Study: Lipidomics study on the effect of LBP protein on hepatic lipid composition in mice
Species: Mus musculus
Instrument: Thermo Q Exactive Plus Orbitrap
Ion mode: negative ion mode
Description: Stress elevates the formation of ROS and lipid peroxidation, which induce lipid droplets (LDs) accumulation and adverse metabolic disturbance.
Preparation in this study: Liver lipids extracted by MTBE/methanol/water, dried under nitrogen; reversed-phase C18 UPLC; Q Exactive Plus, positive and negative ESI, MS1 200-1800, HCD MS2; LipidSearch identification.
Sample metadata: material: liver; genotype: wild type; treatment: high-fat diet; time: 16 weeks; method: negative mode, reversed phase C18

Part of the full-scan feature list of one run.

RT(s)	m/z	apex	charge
174	297.2050	7.6e4	-
174	849.2538	7.5e4	-
174	762.2907	7.1e4	-
174	781.2679	7.1e4	-
174	856.2788	6.6e4	-
174	778.2736	6.0e4	-
174	650.2658	5.7e4	-
174	285.9065	5.6e4	-
174	840.2388	5.4e4	-
174	612.3509	5.3e4	-
174	818.3125	4.9e4	-
174	294.8832	4.3e4	-
174	986.2332	3.9e4	-
175	714.2872	2.3e5	1
175	626.3171	2.3e5	1
175	585.3500	1.3e5	1
175	788.2932	1.2e5	1
175	666.3951	1.2e5	-
175	710.2879	9.9e4	-
175	668.2828	8.2e4	-
175	647.3672	7.7e4	-
175	772.2575	7.7e4	-
175	896.2596	7.3e4	-
175	750.3253	7.3e4	1
175	830.2781	7.1e4	-
175	669.4056	6.7e4	-
175	414.8867	5.7e4	-
175	346.0157	5.0e4	-
175	215.1633	4.8e4	-
175	756.2745	4.7e4	-
175	324.2518	4.5e4	-
175	435.8912	4.3e4	-
177	840.3067	2.0e5	-
177	313.1999	5.8e4	-
177	696.3018	5.6e4	-
177	568.6005	5.4e4	-
177	379.2660	4.8e4	-
177	652.3788	4.7e4	-
177	976.2813	4.7e4	-
178	255.1583	7.9e4	-
178	395.2177	7.8e4	-
178	804.2573	7.5e4	-
178	721.3118	6.5e4	-
178	653.3261	6.2e4	-
178	215.0640	5.6e4	-
178	689.3114	5.0e4	-
178	232.9297	4.6e4	-
178	459.3238	4.3e4	-
179	352.2833	1.3e5	-
179	310.8555	5.1e4	-
179	539.1866	4.9e4	-
179	305.9155	4.1e4	-
181	271.0051	5.2e4	-
181	303.1425	5.0e4	-
182	1003.6678	2.3e5	1
182	1071.6548	1.1e5	1
182	228.9582	1.0e5	-
182	301.5416	8.7e4	-
182	344.1329	4.4e4	-
183	280.9363	1.4e5	-
183	565.2840	1.4e5	-
183	660.3687	1.3e5	-
183	626.2355	1.2e5	-
183	596.2761	9.9e4	-
183	674.2386	7.7e4	-
183	570.2765	6.8e4	-
183	214.9497	6.7e4	-
183	257.2103	5.8e4	-
183	243.1947	5.2e4	-
183	630.2000	5.1e4	-
183	898.1811	5.0e4	-
183	221.1527	4.2e4	-
185	961.6219	3.3e5	1
185	752.2548	2.7e5	1
185	538.2649	2.6e5	1
185	564.2677	2.5e5	-
185	580.2310	2.4e5	1
185	632.2547	2.2e5	1
185	814.2251	2.2e5	1
185	648.2183	1.9e5	1
185	700.2400	1.3e5	-
185	592.3204	1.3e5	-
185	820.2421	1.2e5	-
185	1051.5890	1.1e5	1
185	762.2085	1.0e5	-
185	622.2365	1.0e5	-
185	882.2117	1.0e5	-
185	204.9550	9.9e4	-
185	768.2268	9.2e4	-
185	830.1941	8.8e4	-
185	229.1062	8.2e4	-
185	379.0801	7.8e4	-
185	778.1758	7.6e4	-
185	621.2346	7.3e4	-
185	627.3019	7.1e4	-
185	965.5191	6.1e4	-
185	1119.5770	6.0e4	-
185	646.2572	5.8e4	-
185	316.0340	5.7e4	-
185	205.0236	5.6e4	-
